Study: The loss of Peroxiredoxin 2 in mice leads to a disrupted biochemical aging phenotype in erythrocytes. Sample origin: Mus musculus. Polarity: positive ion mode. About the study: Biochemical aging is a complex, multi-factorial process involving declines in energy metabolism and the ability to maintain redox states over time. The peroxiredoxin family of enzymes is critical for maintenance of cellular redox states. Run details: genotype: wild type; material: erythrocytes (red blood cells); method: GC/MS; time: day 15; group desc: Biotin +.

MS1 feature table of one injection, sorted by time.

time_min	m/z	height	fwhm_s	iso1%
15.12	205.0	1.5e5	2	-
15.12	324.4	1.0e5	1	-
15.12	253.2	9.6e4	7	-
15.12	145.2	9.1e4	1	-
15.13	343.1	1.2e5	7	-
15.13	118.7	7.0e4	3	-
15.13	299.1	6.4e4	1	-
15.14	429.9	1.0e5	1	-
15.14	77.1	8.8e4	6	-
15.14	134.2	6.5e4	2	-
15.14	340.2	8.5e4	3	-
15.14	129.1	6.2e4	2	-
15.15	415.1	8.7e4	2	-
15.15	329.1	6.2e4	3	-
15.15	132.3	1.0e5	6	-
15.16	203.3	6.6e4	2	-
15.16	326.1	8.3e4	2	-
15.16	71.2	6.3e4	3	-
15.16	251.1	8.0e4	1	-
15.16	190.4	7.0e4	2	-
15.17	192.3	9.4e4	3	-
15.18	280.2	7.9e4	3	-
15.19	81.2	8.9e4	1	-
15.19	313.2	6.4e4	3	-
15.20	205.5	1.6e5	2	-
15.20	219.2	6.2e4	3	-
15.20	342.8	7.4e4	3	-
15.20	131.1	6.5e4	4	-
15.20	204.2	6.2e4	5	-
15.20	89.0	6.0e4	1	-
15.21	179.0	8.4e4	2	-
15.21	115.1	7.5e4	1	-
15.21	339.1	5.9e4	2	-
15.21	415.2	8.8e4	3	-
15.21	249.0	8.2e4	4	-
15.21	195.1	7.8e4	3	-
15.21	268.1	7.0e4	7	-
15.21	204.9	6.5e4	2	-
15.21	431.2	6.0e4	2	-
15.21	103.1	9.3e4	1	-
